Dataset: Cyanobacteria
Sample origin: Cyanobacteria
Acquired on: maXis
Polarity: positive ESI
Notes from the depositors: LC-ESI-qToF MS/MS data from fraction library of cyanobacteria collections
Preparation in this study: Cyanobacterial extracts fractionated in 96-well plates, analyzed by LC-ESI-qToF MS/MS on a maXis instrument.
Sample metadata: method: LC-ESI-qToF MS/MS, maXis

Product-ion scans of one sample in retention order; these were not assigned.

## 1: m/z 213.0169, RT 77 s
<peaks>
- [60.016, 6%]
- [97.994, 11%]
- [107.000, 37%]
- [110.846, 6%]
- [114.871, 6%]
- [116.005, 20%]
- [135.053, 11%]
- [137.001, 86%]
- [137.118, 7%]
- [137.998, 14%]
- [144.958, 6%]
- [146.006, 100%]
- [176.008, 27%]
- [177.011, 6%]
</peaks>

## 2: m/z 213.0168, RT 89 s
<peaks>
- [97.993, 22%]
- [107.000, 13%]
- [107.995, 7%]
- [116.005, 51%]
- [123.040, 11%]
- [125.962, 7%]
- [134.023, 8%]
- [134.977, 10%]
- [135.051, 25%]
- [137.000, 94%]
- [138.001, 16%]
- [146.006, 100%]
- [176.006, 41%]
- [211.094, 8%]
</peaks>

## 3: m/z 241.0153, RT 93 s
<peaks>
- [63.056, 5%]
- [117.915, 4%]
- [128.848, 5%]
- [162.972, 100%]
- [163.075, 5%]
- [163.976, 15%]
- [164.970, 13%]
- [167.039, 5%]
- [170.972, 5%]
- [180.986, 39%]
- [198.993, 11%]
- [203.023, 4%]
- [213.989, 5%]
- [221.114, 5%]
</peaks>

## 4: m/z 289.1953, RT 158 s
<peaks>
- [107.050, 59%]
- [123.967, 58%]
- [135.004, 53%]
- [136.930, 52%]
- [161.063, 54%]
- [162.976, 100%]
- [167.042, 56%]
- [183.048, 52%]
- [196.103, 51%]
- [209.012, 47%]
- [240.986, 61%]
- [241.208, 52%]
- [256.065, 63%]
- [257.060, 48%]
</peaks>

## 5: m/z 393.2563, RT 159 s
<peaks>
- [143.086, 39%]
- [153.087, 39%]
- [161.094, 38%]
- [178.113, 40%]
- [180.062, 39%]
- [193.045, 46%]
- [199.146, 53%]
- [201.097, 38%]
- [240.989, 39%]
- [257.012, 46%]
- [281.105, 46%]
- [317.224, 39%]
- [362.128, 49%]
- [391.217, 100%]
</peaks>

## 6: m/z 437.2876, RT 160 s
<peaks>
- [153.097, 34%]
- [159.077, 31%]
- [181.102, 31%]
- [203.091, 43%]
- [211.094, 32%]
- [241.114, 31%]
- [267.116, 38%]
- [285.106, 34%]
- [298.214, 37%]
- [327.005, 32%]
- [359.079, 32%]
- [395.130, 33%]
- [435.173, 37%]
- [435.258, 100%]
</peaks>

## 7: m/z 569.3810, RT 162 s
<peaks>
- [109.065, 76%]
- [189.032, 85%]
- [229.078, 77%]
- [251.123, 84%]
- [289.138, 77%]
- [301.080, 74%]
- [310.930, 85%]
- [326.174, 81%]
- [343.193, 89%]
- [347.124, 77%]
- [388.980, 89%]
- [473.166, 77%]
- [552.686, 100%]
- [554.325, 79%]
</peaks>

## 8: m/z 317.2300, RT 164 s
<peaks>
- [129.051, 34%]
- [137.065, 31%]
- [162.971, 100%]
- [180.982, 90%]
- [189.045, 30%]
- [221.105, 30%]
- [222.097, 34%]
- [239.884, 31%]
- [240.983, 39%]
- [261.069, 35%]
- [279.094, 31%]
- [298.135, 33%]
- [299.125, 31%]
- [315.223, 63%]
</peaks>

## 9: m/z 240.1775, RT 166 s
<peaks>
- [108.080, 35%]
- [116.049, 35%]
- [132.064, 41%]
- [133.076, 35%]
- [133.100, 62%]
- [134.987, 25%]
- [162.972, 100%]
- [176.087, 25%]
- [179.102, 37%]
- [180.982, 37%]
- [193.088, 29%]
- [203.062, 26%]
- [210.094, 25%]
- [223.118, 27%]
</peaks>

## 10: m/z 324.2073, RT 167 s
<peaks>
- [85.891, 45%]
- [108.077, 43%]
- [117.067, 69%]
- [133.074, 81%]
- [155.072, 46%]
- [159.083, 44%]
- [177.092, 43%]
- [192.034, 43%]
- [215.052, 49%]
- [223.117, 61%]
- [278.164, 61%]
- [287.110, 48%]
- [322.151, 100%]
- [322.196, 49%]
</peaks>

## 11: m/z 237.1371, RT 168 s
<peaks>
- [93.055, 63%]
- [115.035, 75%]
- [133.075, 87%]
- [134.980, 75%]
- [136.992, 62%]
- [148.993, 62%]
- [154.075, 64%]
- [161.101, 68%]
- [172.057, 82%]
- [175.143, 63%]
- [177.166, 79%]
- [181.075, 69%]
- [219.102, 100%]
- [222.934, 64%]
</peaks>

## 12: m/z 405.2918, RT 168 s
<peaks>
- [107.072, 40%]
- [111.054, 39%]
- [147.118, 43%]
- [167.085, 62%]
- [191.020, 39%]
- [209.080, 63%]
- [228.108, 41%]
- [240.146, 81%]
- [245.067, 39%]
- [268.039, 39%]
- [271.107, 43%]
- [299.166, 49%]
- [403.130, 40%]
- [403.171, 100%]
</peaks>

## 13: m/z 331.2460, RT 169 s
<peaks>
- [129.073, 37%]
- [144.044, 31%]
- [156.954, 30%]
- [164.079, 36%]
- [219.098, 31%]
- [242.099, 34%]
- [245.086, 32%]
- [251.125, 39%]
- [253.075, 30%]
- [255.109, 35%]
- [283.102, 38%]
- [329.110, 31%]
- [329.160, 100%]
- [329.191, 72%]
</peaks>

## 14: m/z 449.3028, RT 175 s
<peaks>
- [115.989, 15%]
- [165.126, 22%]
- [167.066, 16%]
- [177.092, 18%]
- [219.094, 24%]
- [264.171, 16%]
- [327.137, 17%]
- [335.184, 42%]
- [365.161, 19%]
- [405.191, 24%]
- [432.244, 16%]
- [447.201, 64%]
- [447.232, 100%]
- [447.286, 29%]
</peaks>

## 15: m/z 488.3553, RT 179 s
<peaks>
- [133.103, 50%]
- [177.094, 64%]
- [187.950, 47%]
- [200.119, 55%]
- [208.072, 53%]
- [236.066, 54%]
- [243.103, 49%]
- [292.130, 50%]
- [311.164, 55%]
- [375.215, 64%]
- [389.155, 54%]
- [413.270, 100%]
- [451.225, 63%]
- [453.264, 60%]
</peaks>

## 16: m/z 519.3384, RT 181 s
<peaks>
- [183.101, 44%]
- [219.095, 56%]
- [227.126, 100%]
- [231.158, 56%]
- [251.130, 66%]
- [271.151, 80%]
- [318.182, 53%]
- [321.062, 44%]
- [359.169, 85%]
- [393.198, 44%]
- [403.189, 48%]
- [410.201, 50%]
- [481.219, 55%]
- [517.278, 94%]
</peaks>

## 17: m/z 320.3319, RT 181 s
<peaks>
- [91.053, 55%]
- [105.040, 32%]
- [139.074, 30%]
- [162.970, 49%]
- [173.131, 31%]
- [177.089, 36%]
- [180.985, 31%]
- [187.034, 30%]
- [228.230, 76%]
- [302.171, 33%]
- [303.162, 40%]
- [318.176, 31%]
- [318.217, 37%]
- [318.280, 100%]
</peaks>

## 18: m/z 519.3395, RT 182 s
<peaks>
- [183.100, 21%]
- [227.126, 27%]
- [228.129, 20%]
- [271.154, 30%]
- [315.141, 46%]
- [350.228, 20%]
- [359.167, 100%]
- [360.171, 22%]
- [403.197, 32%]
- [437.196, 19%]
- [496.169, 19%]
- [516.297, 22%]
- [517.277, 27%]
- [517.325, 23%]
</peaks>

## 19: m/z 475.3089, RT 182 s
<peaks>
- [109.104, 33%]
- [217.044, 30%]
- [227.125, 51%]
- [245.096, 29%]
- [245.142, 40%]
- [271.118, 41%]
- [285.085, 32%]
- [289.148, 39%]
- [315.142, 100%]
- [345.172, 39%]
- [359.168, 61%]
- [412.267, 40%]
- [473.224, 69%]
- [473.287, 53%]
</peaks>

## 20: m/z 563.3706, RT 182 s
<peaks>
- [71.004, 30%]
- [227.123, 82%]
- [245.136, 34%]
- [246.109, 26%]
- [251.078, 25%]
- [271.149, 93%]
- [275.129, 27%]
- [290.106, 34%]
- [315.141, 87%]
- [315.176, 33%]
- [359.165, 100%]
- [389.164, 27%]
- [403.195, 64%]
- [404.203, 29%]
</peaks>

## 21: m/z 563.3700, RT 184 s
<peaks>
- [191.772, 34%]
- [227.128, 40%]
- [271.156, 46%]
- [272.153, 33%]
- [293.091, 41%]
- [307.159, 49%]
- [315.139, 35%]
- [315.175, 60%]
- [335.179, 41%]
- [359.171, 48%]
- [403.197, 100%]
- [404.193, 45%]
- [561.305, 38%]
- [561.342, 43%]
</peaks>

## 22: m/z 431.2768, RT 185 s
<peaks>
- [145.080, 35%]
- [179.102, 33%]
- [201.107, 34%]
- [209.115, 33%]
- [271.151, 100%]
- [289.137, 33%]
- [315.143, 70%]
- [316.140, 32%]
- [317.138, 49%]
- [373.210, 40%]
- [389.195, 62%]
- [415.221, 32%]
- [429.193, 74%]
- [429.227, 80%]
</peaks>

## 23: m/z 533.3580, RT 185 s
<peaks>
- [203.071, 50%]
- [217.117, 64%]
- [250.108, 52%]
- [271.147, 60%]
- [299.108, 50%]
- [319.147, 51%]
- [329.155, 60%]
- [373.181, 100%]
- [375.152, 50%]
- [401.156, 50%]
- [417.213, 95%]
- [515.306, 50%]
- [531.156, 57%]
- [531.296, 80%]
</peaks>

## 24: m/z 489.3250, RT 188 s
<peaks>
- [60.893, 28%]
- [81.058, 28%]
- [193.880, 27%]
- [225.129, 29%]
- [227.124, 47%]
- [235.065, 42%]
- [239.120, 27%]
- [302.182, 32%]
- [329.158, 100%]
- [330.160, 32%]
- [373.183, 76%]
- [451.176, 49%]
- [472.270, 42%]
- [474.265, 35%]
</peaks>

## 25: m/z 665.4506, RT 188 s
<peaks>
- [107.052, 25%]
- [164.029, 32%]
- [285.166, 25%]
- [299.144, 24%]
- [315.177, 25%]
- [329.193, 33%]
- [330.975, 100%]
- [331.971, 39%]
- [332.971, 64%]
- [333.976, 26%]
- [363.177, 29%]
- [373.197, 26%]
- [403.195, 41%]
- [505.268, 34%]
</peaks>

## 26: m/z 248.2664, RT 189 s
<peaks>
- [91.056, 79%]
- [94.040, 75%]
- [109.100, 86%]
- [114.023, 75%]
- [115.114, 83%]
- [147.078, 75%]
- [154.075, 83%]
- [155.107, 79%]
- [156.174, 100%]
- [157.101, 85%]
- [189.133, 78%]
- [205.090, 99%]
- [209.106, 89%]
- [222.115, 78%]
</peaks>

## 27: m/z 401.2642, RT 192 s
<peaks>
- [121.101, 45%]
- [135.087, 35%]
- [136.023, 38%]
- [143.007, 35%]
- [188.151, 35%]
- [203.107, 43%]
- [227.124, 58%]
- [231.929, 45%]
- [245.104, 35%]
- [313.177, 42%]
- [355.136, 35%]
- [355.189, 37%]
- [365.224, 37%]
- [399.216, 100%]
</peaks>

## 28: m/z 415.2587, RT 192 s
<peaks>
- [133.103, 43%]
- [216.112, 36%]
- [221.112, 49%]
- [224.127, 43%]
- [241.078, 32%]
- [303.234, 33%]
- [334.181, 37%]
- [335.204, 33%]
- [359.217, 35%]
- [368.746, 35%]
- [388.681, 34%]
- [393.195, 43%]
- [413.186, 100%]
- [413.230, 55%]
</peaks>

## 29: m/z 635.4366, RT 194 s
<peaks>
- [227.128, 70%]
- [271.151, 89%]
- [272.192, 62%]
- [329.161, 59%]
- [329.192, 70%]
- [335.179, 57%]
- [373.181, 52%]
- [417.210, 100%]
- [431.224, 61%]
- [475.249, 99%]
- [497.331, 55%]
- [632.342, 65%]
- [633.340, 60%]
- [633.378, 56%]
</peaks>

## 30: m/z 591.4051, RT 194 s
<peaks>
- [256.141, 42%]
- [271.185, 43%]
- [285.167, 88%]
- [329.159, 100%]
- [374.189, 38%]
- [377.204, 38%]
- [378.231, 44%]
- [387.202, 45%]
- [388.207, 39%]
- [391.202, 39%]
- [431.219, 79%]
- [470.200, 39%]
- [588.292, 44%]
- [589.267, 58%]
</peaks>

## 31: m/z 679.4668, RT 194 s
<peaks>
- [169.118, 44%]
- [241.149, 75%]
- [271.186, 47%]
- [330.976, 60%]
- [335.185, 47%]
- [365.187, 46%]
- [371.182, 62%]
- [373.214, 53%]
- [417.224, 82%]
- [417.279, 44%]
- [485.289, 51%]
- [560.873, 46%]
- [561.052, 55%]
- [677.345, 100%]
</peaks>

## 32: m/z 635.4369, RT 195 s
<peaks>
- [285.167, 100%]
- [298.185, 48%]
- [315.183, 58%]
- [329.198, 40%]
- [331.201, 49%]
- [359.172, 45%]
- [373.189, 61%]
- [387.197, 61%]
- [417.206, 85%]
- [418.209, 81%]
- [475.255, 68%]
- [476.252, 77%]
- [615.406, 43%]
- [631.700, 42%]
</peaks>

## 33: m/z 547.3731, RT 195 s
<peaks>
- [211.044, 41%]
- [241.142, 86%]
- [259.157, 56%]
- [263.121, 56%]
- [285.171, 53%]
- [329.156, 85%]
- [343.171, 61%]
- [343.226, 43%]
- [373.182, 67%]
- [387.194, 100%]
- [388.203, 39%]
- [431.228, 49%]
- [545.276, 53%]
- [545.293, 51%]
</peaks>

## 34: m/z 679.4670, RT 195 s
<peaks>
- [88.018, 29%]
- [109.064, 31%]
- [189.090, 28%]
- [202.083, 40%]
- [331.186, 39%]
- [365.190, 38%]
- [373.176, 40%]
- [403.201, 36%]
- [415.197, 29%]
- [417.214, 85%]
- [461.229, 100%]
- [475.255, 32%]
- [523.687, 35%]
- [676.381, 29%]
</peaks>

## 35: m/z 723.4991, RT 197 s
<peaks>
- [278.077, 51%]
- [284.333, 48%]
- [335.184, 49%]
- [357.159, 46%]
- [373.212, 60%]
- [389.193, 89%]
- [391.205, 100%]
- [409.170, 65%]
- [409.228, 52%]
- [419.277, 46%]
- [444.250, 49%]
- [505.263, 66%]
- [518.250, 46%]
- [721.379, 53%]
</peaks>

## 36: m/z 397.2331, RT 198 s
<peaks>
- [151.077, 100%]
- [155.086, 50%]
- [184.118, 51%]
- [185.097, 48%]
- [261.148, 54%]
- [290.184, 44%]
- [313.175, 42%]
- [314.218, 55%]
- [351.168, 58%]
- [361.235, 55%]
- [369.153, 49%]
- [394.250, 49%]
- [395.201, 64%]
- [395.240, 62%]
</peaks>

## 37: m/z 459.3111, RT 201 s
<peaks>
- [95.087, 43%]
- [133.875, 49%]
- [134.085, 41%]
- [151.108, 44%]
- [197.113, 75%]
- [233.152, 39%]
- [285.162, 54%]
- [286.143, 57%]
- [286.171, 43%]
- [343.172, 100%]
- [381.155, 42%]
- [423.252, 48%]
- [426.231, 42%]
- [457.260, 46%]
</peaks>

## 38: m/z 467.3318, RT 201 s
<peaks>
- [276.036, 54%]
- [277.189, 50%]
- [332.666, 46%]
- [373.149, 48%]
- [382.167, 55%]
- [388.163, 46%]
- [393.189, 47%]
- [408.170, 65%]
- [420.173, 58%]
- [425.164, 49%]
- [447.203, 71%]
- [465.211, 100%]
- [465.239, 57%]
- [465.278, 65%]
</peaks>

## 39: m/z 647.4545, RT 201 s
<peaks>
- [131.086, 7%]
- [183.116, 7%]
- [203.187, 7%]
- [218.176, 7%]
- [225.125, 7%]
- [238.106, 8%]
- [293.136, 7%]
- [335.183, 100%]
- [336.184, 44%]
- [487.743, 7%]
- [521.293, 7%]
- [545.286, 8%]
- [645.271, 16%]
- [645.314, 9%]
</peaks>

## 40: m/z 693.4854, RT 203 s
<peaks>
- [149.100, 68%]
- [261.158, 69%]
- [285.167, 52%]
- [296.196, 54%]
- [304.271, 55%]
- [306.151, 63%]
- [347.216, 72%]
- [349.172, 52%]
- [373.179, 68%]
- [432.221, 67%]
- [445.715, 54%]
- [475.261, 62%]
- [691.351, 100%]
- [691.389, 69%]
</peaks>

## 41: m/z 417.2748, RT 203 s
<peaks>
- [84.092, 6%]
- [139.054, 6%]
- [172.133, 7%]
- [174.080, 5%]
- [207.094, 7%]
- [234.049, 6%]
- [241.142, 12%]
- [285.121, 5%]
- [293.129, 7%]
- [319.769, 6%]
- [371.182, 11%]
- [373.200, 7%]
- [401.255, 6%]
- [415.229, 100%]
</peaks>

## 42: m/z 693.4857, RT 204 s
<peaks>
- [179.103, 59%]
- [186.958, 73%]
- [271.151, 70%]
- [283.106, 58%]
- [322.139, 73%]
- [328.105, 55%]
- [373.198, 57%]
- [375.208, 100%]
- [387.232, 88%]
- [390.190, 55%]
- [417.226, 93%]
- [475.247, 89%]
- [525.745, 69%]
- [534.721, 65%]
</peaks>

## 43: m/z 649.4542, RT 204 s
<peaks>
- [242.148, 98%]
- [251.106, 72%]
- [277.098, 66%]
- [299.183, 71%]
- [300.185, 100%]
- [329.196, 92%]
- [373.191, 97%]
- [387.193, 69%]
- [409.189, 69%]
- [431.225, 73%]
- [432.225, 82%]
- [489.266, 92%]
- [569.234, 79%]
- [647.349, 94%]
</peaks>

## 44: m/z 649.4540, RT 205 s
<peaks>
- [140.069, 40%]
- [152.120, 40%]
- [226.082, 40%]
- [241.137, 73%]
- [249.196, 40%]
- [285.165, 80%]
- [299.179, 49%]
- [304.201, 44%]
- [329.189, 55%]
- [373.189, 46%]
- [382.652, 40%]
- [387.209, 100%]
- [391.211, 40%]
- [531.280, 42%]
</peaks>

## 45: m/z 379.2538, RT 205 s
<peaks>
- [105.068, 17%]
- [131.086, 13%]
- [151.072, 15%]
- [173.129, 11%]
- [175.158, 12%]
- [179.149, 20%]
- [189.129, 18%]
- [261.136, 14%]
- [264.125, 16%]
- [292.884, 12%]
- [297.181, 13%]
- [363.245, 15%]
- [364.254, 14%]
- [377.227, 100%]
</peaks>

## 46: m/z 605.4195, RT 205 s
<peaks>
- [210.088, 64%]
- [240.111, 63%]
- [241.138, 100%]
- [255.034, 67%]
- [299.182, 92%]
- [323.147, 67%]
- [336.184, 56%]
- [343.207, 60%]
- [353.153, 61%]
- [378.177, 61%]
- [388.198, 66%]
- [577.624, 57%]
- [603.326, 97%]
- [603.399, 83%]
</peaks>

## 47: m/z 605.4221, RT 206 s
<peaks>
- [183.100, 47%]
- [204.146, 32%]
- [285.161, 38%]
- [299.179, 38%]
- [317.297, 34%]
- [329.154, 34%]
- [348.090, 32%]
- [387.200, 100%]
- [431.230, 34%]
- [445.246, 40%]
- [589.139, 32%]
- [589.294, 34%]
- [603.306, 41%]
- [603.354, 36%]
</peaks>

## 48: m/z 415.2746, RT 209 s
<peaks>
- [137.095, 54%]
- [167.066, 34%]
- [206.090, 35%]
- [211.108, 36%]
- [255.156, 43%]
- [313.175, 46%]
- [335.180, 66%]
- [353.176, 33%]
- [355.187, 34%]
- [369.165, 48%]
- [371.187, 34%]
- [413.191, 100%]
- [413.228, 69%]
- [413.260, 35%]
</peaks>

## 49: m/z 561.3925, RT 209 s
<peaks>
- [153.957, 30%]
- [155.072, 27%]
- [221.078, 26%]
- [241.139, 35%]
- [255.160, 38%]
- [283.086, 27%]
- [329.163, 35%]
- [343.175, 73%]
- [387.197, 100%]
- [401.215, 55%]
- [413.208, 27%]
- [427.259, 28%]
- [513.726, 28%]
- [528.501, 28%]
</peaks>

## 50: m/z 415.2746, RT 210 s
<peaks>
- [197.062, 36%]
- [229.126, 34%]
- [233.110, 33%]
- [267.174, 36%]
- [274.116, 43%]
- [283.129, 33%]
- [321.194, 36%]
- [331.153, 55%]
- [335.183, 63%]
- [369.166, 41%]
- [371.182, 63%]
- [375.216, 44%]
- [413.191, 100%]
- [413.308, 35%]
</peaks>

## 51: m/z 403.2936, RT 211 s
<peaks>
- [45.069, 15%]
- [189.057, 11%]
- [214.105, 11%]
- [233.912, 13%]
- [266.150, 11%]
- [267.122, 15%]
- [316.207, 11%]
- [317.142, 15%]
- [327.151, 11%]
- [333.741, 13%]
- [351.969, 12%]
- [357.215, 12%]
- [385.237, 11%]
- [401.228, 100%]
</peaks>

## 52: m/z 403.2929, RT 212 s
<peaks>
- [91.051, 21%]
- [117.062, 20%]
- [131.088, 21%]
- [133.064, 22%]
- [136.053, 19%]
- [161.100, 20%]
- [189.062, 19%]
- [203.085, 21%]
- [209.138, 21%]
- [220.103, 19%]
- [302.161, 20%]
- [348.161, 19%]
- [401.168, 26%]
- [401.228, 100%]
</peaks>

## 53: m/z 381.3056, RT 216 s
<peaks>
- [157.108, 11%]
- [183.042, 12%]
- [189.128, 12%]
- [203.116, 10%]
- [214.084, 12%]
- [239.151, 11%]
- [245.017, 10%]
- [247.118, 10%]
- [269.109, 11%]
- [271.140, 10%]
- [275.112, 13%]
- [345.238, 12%]
- [379.206, 100%]
- [379.245, 50%]
</peaks>

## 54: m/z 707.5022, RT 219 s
<peaks>
- [161.106, 54%]
- [184.070, 65%]
- [187.076, 63%]
- [197.099, 53%]
- [205.058, 53%]
- [327.987, 54%]
- [357.202, 69%]
- [359.193, 54%]
- [379.214, 100%]
- [401.233, 72%]
- [431.220, 75%]
- [432.970, 57%]
- [435.284, 54%]
- [489.276, 72%]
</peaks>

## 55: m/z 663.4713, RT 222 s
<peaks>
- [185.152, 67%]
- [299.184, 70%]
- [329.149, 62%]
- [356.179, 70%]
- [370.176, 65%]
- [387.200, 87%]
- [445.245, 100%]
- [446.249, 78%]
- [484.174, 63%]
- [489.261, 98%]
- [507.266, 98%]
- [525.715, 77%]
- [660.240, 65%]
- [661.316, 71%]
</peaks>

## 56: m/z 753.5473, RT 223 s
<peaks>
- [121.103, 30%]
- [242.092, 26%]
- [253.125, 27%]
- [265.064, 26%]
- [285.167, 26%]
- [293.137, 24%]
- [310.270, 25%]
- [358.219, 30%]
- [365.209, 26%]
- [377.230, 26%]
- [403.238, 31%]
- [419.240, 34%]
- [437.195, 31%]
- [751.439, 100%]
</peaks>

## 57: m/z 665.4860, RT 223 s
<peaks>
- [124.874, 7%]
- [299.183, 10%]
- [307.148, 7%]
- [343.209, 8%]
- [379.189, 6%]
- [401.213, 7%]
- [431.227, 7%]
- [504.291, 11%]
- [571.321, 7%]
- [589.855, 6%]
- [662.963, 9%]
- [663.333, 15%]
- [663.393, 100%]
- [663.503, 7%]
</peaks>

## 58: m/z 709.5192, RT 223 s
<peaks>
- [99.041, 47%]
- [212.083, 46%]
- [221.055, 70%]
- [227.062, 44%]
- [315.143, 46%]
- [357.210, 63%]
- [361.230, 44%]
- [373.193, 93%]
- [379.216, 92%]
- [427.169, 47%]
- [437.184, 51%]
- [513.253, 47%]
- [671.361, 44%]
- [707.415, 100%]
</peaks>

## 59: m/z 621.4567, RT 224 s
<peaks>
- [168.098, 51%]
- [243.187, 64%]
- [279.200, 54%]
- [337.248, 51%]
- [355.101, 52%]
- [371.203, 49%]
- [384.145, 49%]
- [415.209, 49%]
- [416.215, 61%]
- [429.059, 49%]
- [440.171, 63%]
- [443.232, 55%]
- [599.711, 53%]
- [619.366, 100%]
</peaks>

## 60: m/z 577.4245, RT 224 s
<peaks>
- [118.048, 73%]
- [133.103, 86%]
- [181.080, 70%]
- [217.114, 73%]
- [219.050, 75%]
- [277.175, 80%]
- [397.189, 85%]
- [401.798, 75%]
- [404.891, 80%]
- [490.543, 76%]
- [499.668, 86%]
- [510.673, 86%]
- [563.888, 100%]
- [575.342, 92%]
</peaks>

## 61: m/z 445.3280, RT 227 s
<peaks>
- [119.084, 52%]
- [163.077, 94%]
- [167.088, 52%]
- [264.158, 52%]
- [379.261, 73%]
- [381.198, 77%]
- [397.268, 73%]
- [409.283, 63%]
- [425.265, 73%]
- [425.306, 62%]
- [427.284, 81%]
- [442.317, 54%]
- [443.285, 100%]
- [443.332, 61%]
</peaks>

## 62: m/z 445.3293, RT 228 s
<peaks>
- [143.084, 53%]
- [149.132, 100%]
- [178.059, 56%]
- [235.204, 64%]
- [237.155, 55%]
- [251.163, 62%]
- [317.319, 55%]
- [347.119, 62%]
- [396.147, 65%]
- [409.270, 58%]
- [413.192, 55%]
- [425.288, 59%]
- [442.240, 56%]
- [443.238, 60%]
</peaks>

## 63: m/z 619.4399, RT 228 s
<peaks>
- [119.982, 40%]
- [166.099, 43%]
- [172.109, 40%]
- [193.116, 42%]
- [287.135, 44%]
- [319.133, 45%]
- [343.169, 100%]
- [387.196, 94%]
- [388.208, 48%]
- [396.689, 43%]
- [445.241, 56%]
- [446.240, 52%]
- [500.175, 48%]
- [571.145, 70%]
</peaks>

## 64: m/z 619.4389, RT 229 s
<peaks>
- [160.060, 86%]
- [177.086, 73%]
- [285.132, 75%]
- [299.180, 100%]
- [301.132, 71%]
- [301.190, 79%]
- [328.178, 81%]
- [329.152, 87%]
- [349.983, 92%]
- [416.654, 91%]
- [425.260, 71%]
- [445.241, 78%]
- [473.092, 86%]
- [506.107, 83%]
</peaks>

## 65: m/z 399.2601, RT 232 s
<peaks>
- [126.984, 58%]
- [135.080, 66%]
- [171.114, 73%]
- [237.131, 68%]
- [248.923, 62%]
- [263.168, 100%]
- [299.165, 67%]
- [309.099, 69%]
- [319.182, 71%]
- [323.108, 63%]
- [332.148, 62%]
- [397.191, 81%]
- [397.262, 97%]
- [397.293, 65%]
</peaks>

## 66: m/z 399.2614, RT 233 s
<peaks>
- [124.992, 47%]
- [147.064, 55%]
- [186.105, 49%]
- [189.090, 57%]
- [229.072, 53%]
- [269.158, 50%]
- [277.125, 47%]
- [319.193, 100%]
- [320.188, 58%]
- [321.147, 48%]
- [335.270, 52%]
- [337.130, 52%]
- [377.191, 52%]
- [397.190, 54%]
</peaks>

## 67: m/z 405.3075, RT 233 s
<peaks>
- [177.094, 44%]
- [199.146, 39%]
- [249.086, 41%]
- [256.125, 41%]
- [262.927, 41%]
- [263.117, 39%]
- [293.132, 41%]
- [309.240, 38%]
- [314.917, 39%]
- [335.193, 38%]
- [345.256, 45%]
- [359.224, 42%]
- [369.158, 39%]
- [403.245, 100%]
</peaks>

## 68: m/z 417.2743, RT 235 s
<peaks>
- [161.091, 13%]
- [233.112, 26%]
- [234.122, 46%]
- [235.121, 33%]
- [275.126, 17%]
- [330.179, 72%]
- [347.179, 15%]
- [362.168, 29%]
- [364.190, 14%]
- [367.184, 13%]
- [371.181, 100%]
- [372.182, 31%]
- [399.212, 13%]
- [415.205, 25%]
</peaks>

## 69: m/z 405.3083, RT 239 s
<peaks>
- [62.894, 26%]
- [121.101, 25%]
- [193.083, 24%]
- [219.139, 24%]
- [229.184, 24%]
- [235.057, 23%]
- [237.140, 23%]
- [306.201, 27%]
- [317.784, 25%]
- [391.175, 30%]
- [392.879, 24%]
- [402.236, 52%]
- [403.203, 39%]
- [403.245, 100%]
</peaks>

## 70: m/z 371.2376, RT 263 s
<peaks>
- [70.949, 8%]
- [153.054, 9%]
- [159.004, 9%]
- [165.126, 10%]
- [190.092, 9%]
- [217.112, 11%]
- [293.208, 100%]
- [294.208, 24%]
- [335.216, 12%]
- [336.224, 10%]
- [341.150, 9%]
- [354.669, 10%]
- [369.166, 11%]
- [371.237, 11%]
</peaks>

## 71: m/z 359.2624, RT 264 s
<peaks>
- [85.078, 28%]
- [129.069, 25%]
- [135.087, 22%]
- [167.088, 22%]
- [171.119, 22%]
- [173.019, 23%]
- [179.144, 22%]
- [209.093, 33%]
- [245.070, 21%]
- [298.182, 21%]
- [309.172, 32%]
- [331.296, 22%]
- [343.189, 23%]
- [357.201, 100%]
</peaks>

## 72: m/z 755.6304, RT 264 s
<peaks>
- [371.258, 7%]
- [385.237, 5%]
- [389.266, 100%]
- [390.269, 27%]
- [391.205, 4%]
- [391.270, 10%]
</peaks>

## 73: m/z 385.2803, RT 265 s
<peaks>
- [109.102, 35%]
- [131.036, 38%]
- [145.106, 37%]
- [161.126, 42%]
- [195.070, 35%]
- [277.220, 50%]
- [313.192, 82%]
- [315.188, 61%]
- [331.262, 100%]
- [348.187, 38%]
- [354.216, 36%]
- [371.256, 54%]
- [383.167, 56%]
- [383.215, 56%]
</peaks>

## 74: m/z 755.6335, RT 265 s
<peaks>
- [371.257, 7%]
- [385.221, 5%]
- [389.266, 100%]
- [390.267, 30%]
- [391.270, 13%]
- [431.295, 4%]
- [695.400, 4%]
</peaks>

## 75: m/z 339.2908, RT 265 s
<peaks>
- [155.084, 47%]
- [166.132, 47%]
- [189.170, 56%]
- [210.216, 66%]
- [217.123, 52%]
- [229.109, 93%]
- [261.155, 47%]
- [283.210, 63%]
- [293.130, 47%]
- [293.160, 49%]
- [301.208, 72%]
- [314.864, 50%]
- [319.224, 65%]
- [337.233, 100%]
</peaks>

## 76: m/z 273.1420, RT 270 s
<peaks>
- [115.039, 17%]
- [131.086, 29%]
- [158.992, 19%]
- [171.111, 16%]
- [176.097, 20%]
- [177.047, 17%]
- [179.083, 17%]
- [180.184, 17%]
- [186.083, 20%]
- [187.111, 16%]
- [194.088, 16%]
- [233.010, 16%]
- [253.113, 19%]
- [271.187, 100%]
</peaks>

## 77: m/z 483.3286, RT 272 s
<peaks>
- [217.070, 85%]
- [229.174, 64%]
- [271.137, 65%]
- [279.053, 71%]
- [279.150, 65%]
- [295.150, 64%]
- [319.211, 88%]
- [344.097, 64%]
- [369.021, 65%]
- [403.307, 65%]
- [407.176, 100%]
- [427.252, 67%]
- [453.165, 65%]
- [463.308, 75%]
</peaks>

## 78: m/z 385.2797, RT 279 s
<peaks>
- [164.044, 100%]
- [188.103, 74%]
- [218.124, 69%]
- [220.913, 83%]
- [234.153, 85%]
- [242.173, 74%]
- [246.196, 82%]
- [273.123, 89%]
- [313.198, 88%]
- [327.213, 82%]
- [329.073, 95%]
- [331.199, 74%]
- [372.869, 74%]
- [383.215, 71%]
</peaks>

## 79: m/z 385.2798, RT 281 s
<peaks>
- [187.149, 27%]
- [277.215, 26%]
- [307.229, 29%]
- [308.142, 25%]
- [309.224, 35%]
- [325.168, 27%]
- [331.246, 28%]
- [339.209, 43%]
- [343.222, 27%]
- [347.133, 29%]
- [348.224, 31%]
- [349.171, 25%]
- [369.246, 26%]
- [383.223, 100%]
</peaks>

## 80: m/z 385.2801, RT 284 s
<peaks>
- [109.110, 27%]
- [129.019, 28%]
- [187.065, 25%]
- [221.125, 25%]
- [277.096, 26%]
- [286.818, 25%]
- [298.114, 26%]
- [309.204, 71%]
- [331.258, 55%]
- [332.266, 25%]
- [349.271, 27%]
- [371.255, 30%]
- [383.215, 100%]
- [383.255, 31%]
</peaks>

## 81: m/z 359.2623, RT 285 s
<peaks>
- [117.069, 9%]
- [180.227, 10%]
- [187.154, 10%]
- [219.096, 15%]
- [273.076, 9%]
- [295.129, 9%]
- [299.266, 9%]
- [314.186, 8%]
- [322.965, 9%]
- [339.985, 10%]
- [343.225, 10%]
- [353.132, 12%]
- [357.146, 100%]
- [357.207, 11%]
</peaks>

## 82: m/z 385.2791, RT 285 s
<peaks>
- [135.113, 24%]
- [169.058, 17%]
- [183.112, 17%]
- [206.825, 16%]
- [258.097, 16%]
- [309.204, 100%]
- [310.204, 22%]
- [319.964, 19%]
- [327.172, 17%]
- [338.380, 17%]
- [347.209, 17%]
- [370.279, 18%]
- [374.972, 17%]
- [383.217, 32%]
</peaks>

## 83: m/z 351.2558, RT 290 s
<peaks>
- [161.131, 14%]
- [179.138, 14%]
- [191.177, 11%]
- [221.076, 37%]
- [229.075, 11%]
- [251.193, 15%]
- [303.268, 18%]
- [313.180, 14%]
- [331.190, 17%]
- [331.262, 100%]
- [332.261, 35%]
- [333.274, 12%]
- [349.194, 11%]
- [349.275, 16%]
</peaks>

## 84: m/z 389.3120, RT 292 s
<peaks>
- [133.048, 14%]
- [178.165, 15%]
- [193.119, 17%]
- [227.064, 13%]
- [229.081, 15%]
- [259.140, 13%]
- [274.116, 20%]
- [277.185, 15%]
- [277.218, 13%]
- [291.190, 42%]
- [298.169, 14%]
- [309.204, 100%]
- [310.201, 18%]
- [313.175, 24%]
</peaks>

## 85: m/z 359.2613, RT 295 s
<peaks>
- [115.088, 16%]
- [141.834, 16%]
- [147.081, 20%]
- [181.126, 16%]
- [183.113, 18%]
- [199.118, 16%]
- [206.885, 17%]
- [251.144, 17%]
- [277.180, 30%]
- [279.168, 26%]
- [297.181, 21%]
- [313.176, 27%]
- [357.146, 100%]
- [357.205, 33%]
</peaks>

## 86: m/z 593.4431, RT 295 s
<peaks>
- [155.107, 5%]
- [207.098, 65%]
- [208.098, 8%]
- [225.129, 4%]
- [228.915, 5%]
- [235.133, 4%]
- [307.159, 10%]
- [309.204, 100%]
- [310.208, 16%]
- [323.112, 4%]
- [324.139, 6%]
- [325.166, 11%]
- [591.141, 4%]
- [591.286, 8%]
</peaks>

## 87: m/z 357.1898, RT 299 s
<peaks>
- [121.101, 28%]
- [161.096, 36%]
- [197.149, 32%]
- [200.091, 30%]
- [201.122, 35%]
- [203.145, 32%]
- [208.043, 30%]
- [243.174, 28%]
- [245.227, 36%]
- [270.178, 30%]
- [301.218, 99%]
- [319.179, 32%]
- [331.199, 36%]
- [355.185, 100%]
</peaks>

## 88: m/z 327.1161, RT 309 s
<peaks>
- [127.074, 64%]
- [137.055, 87%]
- [153.064, 100%]
- [161.098, 58%]
- [187.029, 58%]
- [198.136, 59%]
- [215.023, 71%]
- [237.131, 55%]
- [242.074, 73%]
- [250.218, 64%]
- [251.169, 58%]
- [267.268, 77%]
- [313.880, 56%]
- [325.142, 57%]
</peaks>

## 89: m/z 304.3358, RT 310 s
<peaks>
- [107.091, 33%]
- [117.068, 38%]
- [173.022, 37%]
- [179.000, 34%]
- [183.078, 41%]
- [207.091, 34%]
- [212.233, 100%]
- [215.178, 35%]
- [217.023, 36%]
- [230.127, 38%]
- [243.093, 35%]
- [252.126, 34%]
- [259.156, 34%]
- [302.224, 42%]
</peaks>

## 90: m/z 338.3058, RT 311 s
<peaks>
- [134.941, 11%]
- [137.059, 47%]
- [149.132, 12%]
- [161.093, 11%]
- [165.139, 11%]
- [203.177, 18%]
- [207.040, 13%]
- [212.233, 19%]
- [249.185, 18%]
- [273.103, 11%]
- [277.180, 100%]
- [291.066, 11%]
- [291.237, 12%]
- [336.223, 11%]
</peaks>

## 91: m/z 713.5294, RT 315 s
<peaks>
- [120.085, 59%]
- [201.139, 73%]
- [213.174, 61%]
- [363.213, 95%]
- [375.250, 61%]
- [379.255, 85%]
- [433.166, 64%]
- [446.123, 100%]
- [447.099, 77%]
- [465.180, 67%]
- [575.223, 60%]
- [588.653, 68%]
- [612.201, 65%]
- [711.422, 68%]
</peaks>
